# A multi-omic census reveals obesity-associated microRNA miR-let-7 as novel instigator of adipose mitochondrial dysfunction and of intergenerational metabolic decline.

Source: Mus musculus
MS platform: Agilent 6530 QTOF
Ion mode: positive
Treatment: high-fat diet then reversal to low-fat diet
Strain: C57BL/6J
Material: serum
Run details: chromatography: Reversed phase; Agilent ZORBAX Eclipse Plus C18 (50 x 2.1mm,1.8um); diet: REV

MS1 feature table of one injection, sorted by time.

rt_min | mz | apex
0.87 | 180.895 | 3.0e3
0.88 | 520.836 | 2.1e3
0.88 | 656.814 | 1.8e3
0.88 | 174.938 | 3.4e3
0.88 | 599.002 | 1.8e3
0.88 | 395.039 | 1.7e3
0.88 | 928.764 | 1.4e3
0.88 | 122.925 | 1.1e3
0.88 | 642.841 | 9.5e2
0.89 | 310.913 | 3.5e3
0.89 | 1042.797 | 3.5e3
0.89 | 531.014 | 2.7e3
0.89 | 582.864 | 2.7e3
0.89 | 228.957 | 1.8e3
0.89 | 694.833 | 2.1e3
0.89 | 142.948 | 1.4e3
0.90 | 234.895 | 3.0e3
0.90 | 412.852 | 2.9e3
0.90 | 536.803 | 2.3e3
0.90 | 604.789 | 1.9e3
0.90 | 207.051 | 1.2e3
0.90 | 192.081 | 9.8e2
0.90 | 274.880 | 3.7e3
0.90 | 402.825 | 3.5e3
0.90 | 344.865 | 3.2e3
0.90 | 400.828 | 3.1e3
0.90 | 148.934 | 3.0e3
0.90 | 276.878 | 2.7e3
0.90 | 538.796 | 2.3e3
0.90 | 664.743 | 2.2e3
0.90 | 150.931 | 1.3e3
0.90 | 656.714 | 1.2e3
0.90 | 416.805 | 9.4e2
0.90 | 724.700 | 8.4e2
0.91 | 392.794 | 2.5e3
0.91 | 332.841 | 2.4e3
0.91 | 460.785 | 2.0e3
0.91 | 518.737 | 1.9e3
0.91 | 458.789 | 1.7e3
0.91 | 450.756 | 1.6e3
0.91 | 528.767 | 1.5e3
0.91 | 462.780 | 1.3e3
0.91 | 520.737 | 1.2e3
0.91 | 644.688 | 1.2e3
0.91 | 646.686 | 8.9e2
0.91 | 408.770 | 8.7e2
0.91 | 828.591 | 8.1e2
0.91 | 264.854 | 3.0e3
0.91 | 266.851 | 2.9e3
0.91 | 324.810 | 1.9e3
0.91 | 390.801 | 1.7e3
0.91 | 152.068 | 1.7e3
0.91 | 394.791 | 1.3e3
0.91 | 452.754 | 1.3e3
0.91 | 448.760 | 1.2e3
0.91 | 440.726 | 1.2e3
0.91 | 326.804 | 1.1e3
0.91 | 268.847 | 9.4e2
0.91 | 820.566 | 9.3e2
0.91 | 704.647 | 8.4e2
0.91 | 652.630 | 7.3e2
0.92 | 510.707 | 1.0e3
0.92 | 506.715 | 7.6e2
0.93 | 211.143 | 3.4e3
0.93 | 382.768 | 1.5e3
0.93 | 634.660 | 8.2e2
0.93 | 410.769 | 7.0e2
0.93 | 348.082 | 2.9e3
0.93 | 189.159 | 2.3e3
0.93 | 210.887 | 8.3e2
0.94 | 113.021 | 3.7e3
0.94 | 98.919 | 2.8e3
0.94 | 207.015 | 1.6e3
0.94 | 380.771 | 9.0e2
0.94 | 298.066 | 8.7e2
0.94 | 112.896 | 1.6e3
0.94 | 114.893 | 8.5e2
0.94 | 498.685 | 7.7e2
0.95 | 191.042 | 4.1e3
0.95 | 138.906 | 3.7e3
0.95 | 140.903 | 2.8e3
0.95 | 188.175 | 1.0e3
0.95 | 668.716 | 9.6e2
0.95 | 249.004 | 8.5e2
0.95 | 185.035 | 4.1e3
0.95 | 169.986 | 3.5e3
0.95 | 374.736 | 2.3e3
0.95 | 430.697 | 2.2e3
0.95 | 314.780 | 2.0e3
0.95 | 200.861 | 1.9e3
0.95 | 164.029 | 1.9e3
0.95 | 88.076 | 1.6e3
0.95 | 388.711 | 1.6e3
0.95 | 490.652 | 1.6e3
0.95 | 844.588 | 1.4e3
0.95 | 212.839 | 1.3e3
0.95 | 506.628 | 1.2e3
0.95 | 446.670 | 1.2e3
0.95 | 390.708 | 1.2e3
0.95 | 552.798 | 1.0e3
